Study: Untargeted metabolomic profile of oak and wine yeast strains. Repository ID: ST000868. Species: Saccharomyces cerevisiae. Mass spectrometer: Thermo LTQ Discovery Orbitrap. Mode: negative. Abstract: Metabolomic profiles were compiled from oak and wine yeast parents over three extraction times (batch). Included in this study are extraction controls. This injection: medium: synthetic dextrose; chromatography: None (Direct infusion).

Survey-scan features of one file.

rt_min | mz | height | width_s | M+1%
0.05 | 395.247 | 3.7e4 | 2 | -
0.05 | 163.779 | 1.1e5 | 3 | -
0.05 | 72.792 | 6.3e4 | 13 | -
0.06 | 655.196 | 3.8e5 | 3 | -
0.06 | 326.596 | 2.0e5 | 1 | -
0.06 | 72.810 | 5.7e4 | 10 | -
0.07 | 96.960 | 1.7e6 | 1 | -
0.07 | 72.836 | 4.3e4 | 7 | -
0.08 | 654.613 | 1.7e5 | 3 | -
0.08 | 173.105 | 4.9e4 | 2 | -
0.09 | 314.864 | 1.4e5 | 5 | -
0.09 | 338.989 | 1.2e5 | 3 | -
0.09 | 677.497 | 4.0e4 | 7 | -
0.09 | 163.721 | 3.0e4 | 5 | -
0.10 | 163.890 | 7.0e4 | 3 | -
0.10 | 369.039 | 6.4e4 | 4 | -
0.10 | 163.917 | 5.5e4 | 5 | -
0.10 | 72.847 | 5.4e4 | 3 | -
0.10 | 299.006 | 2.7e4 | 3 | -
0.10 | 655.116 | 2.8e5 | 3 | -
0.10 | 163.864 | 6.0e4 | 5 | -
0.10 | 81.641 | 3.3e4 | 3 | -
0.10 | 194.947 | 3.2e4 | 2 | -
0.11 | 96.960 | 1.1e7 | 3 | -
0.11 | 655.228 | 3.5e5 | 4 | -
0.11 | 163.834 | 7.9e4 | 4 | -
0.11 | 163.761 | 6.5e4 | 7 | -
0.11 | 171.139 | 6.1e4 | 8 | -
0.11 | 178.963 | 3.2e4 | 4 | -
0.12 | 255.233 | 6.8e5 | 13 | -
0.12 | 98.956 | 5.0e5 | 9 | -
0.12 | 216.909 | 3.9e5 | 8 | -
0.12 | 655.677 | 1.1e5 | 3 | -
0.12 | 163.821 | 1.0e5 | 6 | -
0.12 | 102.056 | 9.4e4 | 11 | -
0.12 | 311.169 | 9.2e4 | 8 | -
0.12 | 326.539 | 6.2e4 | 6 | -
0.12 | 332.847 | 6.0e4 | 4 | -
0.12 | 280.985 | 5.6e4 | 10 | -
0.12 | 292.895 | 4.0e4 | 4 | -
0.12 | 450.799 | 3.5e4 | 4 | -
0.13 | 79.958 | 1.1e6 | 8 | -
0.13 | 421.226 | 4.3e5 | 11 | 21
0.13 | 655.142 | 2.8e5 | 5 | -
0.13 | 281.249 | 1.7e5 | 9 | 26
0.13 | 163.766 | 9.4e4 | 4 | -
0.13 | 325.184 | 9.0e4 | 5 | -
0.13 | 98.965 | 8.3e4 | 8 | -
0.13 | 72.788 | 6.0e4 | 4 | -
0.13 | 163.861 | 5.7e4 | 5 | -
0.14 | 655.103 | 4.2e5 | 4 | 110
0.14 | 655.033 | 4.2e5 | 3 | -
0.14 | 654.843 | 1.6e5 | 4 | -
0.14 | 654.593 | 1.3e5 | 2 | -
0.14 | 163.753 | 1.2e5 | 3 | -
0.14 | 352.833 | 1.2e5 | 8 | -
0.14 | 163.782 | 1.0e5 | 7 | -
0.14 | 81.953 | 5.9e4 | 7 | -
0.14 | 199.170 | 5.2e4 | 14 | -
0.14 | 96.960 | 1.2e7 | 4 | -
0.14 | 654.977 | 3.8e5 | 4 | -
0.14 | 234.878 | 1.4e5 | 7 | -
0.14 | 256.236 | 1.1e5 | 11 | -
0.14 | 163.726 | 8.0e4 | 2 | -
0.14 | 253.217 | 7.4e4 | 9 | -
0.14 | 97.960 | 7.2e4 | 8 | -
0.14 | 271.228 | 5.8e4 | 8 | -
0.14 | 72.784 | 5.7e4 | 5 | -
0.14 | 488.755 | 5.4e4 | 7 | -
0.14 | 196.932 | 4.6e4 | 5 | -
0.14 | 428.818 | 4.6e4 | 3 | -
0.14 | 88.041 | 4.2e4 | 11 | -
0.14 | 272.089 | 2.6e4 | 4 | -
0.15 | 232.883 | 2.6e6 | 9 | -
0.15 | 194.928 | 2.6e6 | 7 | -
0.15 | 227.202 | 1.5e6 | 8 | 14
0.15 | 89.025 | 4.5e5 | 14 | -
0.15 | 330.851 | 2.9e5 | 5 | -
0.15 | 655.665 | 2.0e5 | 2 | -
0.15 | 466.773 | 1.0e5 | 5 | -
0.15 | 163.830 | 8.3e4 | 4 | -
0.15 | 163.851 | 7.5e4 | 5 | -
0.15 | 72.829 | 5.1e4 | 5 | -
0.15 | 233.883 | 3.2e4 | 5 | -
0.16 | 368.807 | 4.8e5 | 7 | -
0.16 | 654.804 | 3.6e5 | 5 | -
0.16 | 654.678 | 2.5e5 | 5 | -
0.16 | 196.923 | 1.9e5 | 7 | -
0.16 | 504.729 | 1.1e5 | 7 | -
0.16 | 72.760 | 8.7e4 | 4 | -
0.16 | 72.752 | 6.2e4 | 8 | -
0.16 | 265.148 | 5.1e4 | 10 | -
0.16 | 299.005 | 2.6e4 | 4 | -
0.17 | 654.946 | 3.3e5 | 5 | -
0.17 | 654.925 | 3.3e5 | 6 | 87
0.17 | 655.203 | 2.6e5 | 7 | -
0.17 | 163.728 | 9.1e4 | 15 | -
0.17 | 130.088 | 5.7e4 | 11 | -
0.17 | 215.033 | 5.2e4 | 11 | -
0.18 | 655.690 | 1.7e5 | 1 | -
0.18 | 655.556 | 1.4e5 | 3 | -
0.18 | 163.856 | 8.7e4 | 3 | -
0.18 | 195.927 | 4.3e4 | 6 | -
0.18 | 163.805 | 1.1e5 | 3 | -
0.18 | 506.726 | 3.8e4 | 3 | -
0.18 | 81.642 | 2.3e4 | 4 | -
0.19 | 655.000 | 4.0e5 | 3 | -
0.19 | 163.755 | 1.0e5 | 6 | -
0.19 | 272.056 | 5.0e4 | 5 | -
0.19 | 281.969 | 4.7e4 | 5 | -
0.19 | 72.754 | 4.6e4 | 15 | -
0.20 | 277.024 | 7.4e5 | 5 | -
0.20 | 194.937 | 7.4e5 | 6 | -
0.20 | 232.893 | 3.2e5 | 8 | -
0.20 | 134.916 | 2.7e5 | 12 | -
0.20 | 495.042 | 2.2e5 | 11 | -
0.20 | 59.014 | 2.0e5 | 10 | -
0.20 | 326.565 | 1.9e5 | 4 | -
0.20 | 450.902 | 1.9e5 | 8 | -
0.20 | 270.839 | 1.8e5 | 6 | -
0.20 | 119.035 | 1.7e5 | 12 | -
0.20 | 224.948 | 1.6e5 | 11 | -
0.20 | 306.076 | 1.4e5 | 5 | -
0.20 | 78.959 | 1.3e5 | 10 | -
0.20 | 254.958 | 1.1e5 | 8 | -
0.20 | 91.040 | 1.1e5 | 9 | -
0.20 | 259.022 | 1.1e5 | 13 | -
0.20 | 234.883 | 9.1e4 | 9 | -
0.20 | 163.789 | 9.0e4 | 14 | -
0.20 | 370.804 | 7.2e4 | 8 | -
0.20 | 406.763 | 6.7e4 | 7 | -
0.20 | 72.764 | 5.8e4 | 17 | -
0.20 | 116.072 | 5.3e4 | 8 | -
0.20 | 174.077 | 3.9e4 | 6 | -
0.20 | 254.866 | 3.7e4 | 6 | -
0.20 | 434.928 | 3.6e4 | 8 | -
0.20 | 122.025 | 3.4e4 | 6 | -
0.20 | 390.790 | 3.2e4 | 4 | -
0.21 | 654.578 | 4.6e5 | 3 | 81
0.21 | 314.979 | 2.7e5 | 10 | -
0.21 | 654.464 | 2.0e5 | 2 | -
0.21 | 654.639 | 1.7e5 | 3 | -
0.21 | 654.282 | 9.7e4 | 2 | -
0.21 | 163.704 | 7.8e4 | 11 | -
0.21 | 216.919 | 7.1e4 | 6 | -
0.21 | 72.745 | 6.3e4 | 9 | -
0.21 | 163.661 | 5.1e4 | 13 | -
0.21 | 72.724 | 5.1e4 | 10 | -
0.21 | 163.653 | 4.0e4 | 7 | -
0.21 | 72.740 | 3.9e4 | 17 | -
0.21 | 178.963 | 3.6e4 | 5 | -
0.21 | 127.052 | 3.3e4 | 5 | -
0.22 | 654.986 | 3.4e5 | 6 | -
0.22 | 654.604 | 1.5e5 | 3 | -
0.22 | 163.666 | 9.4e4 | 5 | -
0.22 | 72.735 | 5.8e4 | 7 | -
0.22 | 72.752 | 5.1e4 | 9 | -
0.22 | 72.746 | 5.1e4 | 13 | -
0.22 | 72.740 | 4.8e4 | 2 | -
0.22 | 72.744 | 4.7e4 | 5 | -
0.22 | 72.738 | 4.3e4 | 4 | -
0.22 | 87.301 | 3.6e4 | 5 | -
0.22 | 326.613 | 3.5e4 | 4 | -
0.22 | 280.995 | 2.7e4 | 9 | -
0.22 | 96.970 | 5.9e5 | 12 | -
0.22 | 163.698 | 9.4e4 | 3 | -
0.22 | 163.711 | 8.6e4 | 7 | -
0.22 | 163.688 | 6.9e4 | 2 | -
0.22 | 163.680 | 6.8e4 | 7 | -
0.22 | 232.902 | 5.6e4 | 10 | -
0.22 | 293.179 | 5.3e4 | 4 | -
0.22 | 72.769 | 5.2e4 | 16 | -
0.22 | 452.900 | 4.5e4 | 5 | -
0.22 | 337.054 | 3.6e4 | 9 | -
0.23 | 277.033 | 4.6e5 | 6 | 7
0.23 | 655.076 | 3.1e5 | 5 | -
0.23 | 163.741 | 1.2e5 | 3 | -
0.23 | 206.937 | 1.2e5 | 8 | -
0.23 | 174.089 | 8.6e4 | 12 | -
0.23 | 278.027 | 4.5e4 | 8 | -
0.23 | 319.925 | 4.2e4 | 6 | -
0.23 | 163.668 | 4.2e4 | 8 | -
0.23 | 299.259 | 2.9e4 | 4 | -
0.24 | 146.046 | 4.2e5 | 9 | -
0.24 | 143.035 | 1.5e5 | 12 | -
0.24 | 325.125 | 1.2e5 | 4 | -
0.24 | 194.947 | 9.9e4 | 8 | -
0.24 | 131.083 | 9.8e4 | 17 | -
0.24 | 163.778 | 8.3e4 | 7 | -
0.24 | 87.009 | 8.1e4 | 14 | -
0.24 | 132.031 | 4.9e4 | 7 | -
0.24 | 326.109 | 4.6e4 | 5 | -
0.24 | 308.795 | 4.4e4 | 7 | -
0.24 | 488.858 | 3.4e4 | 4 | -
0.24 | 654.172 | 3.3e4 | 6 | -
0.25 | 655.344 | 4.4e5 | 3 | -
0.25 | 655.375 | 2.3e5 | 2 | -
0.25 | 655.448 | 1.9e5 | 5 | -
0.25 | 655.502 | 1.4e5 | 4 | -
0.25 | 217.012 | 9.3e4 | 9 | -
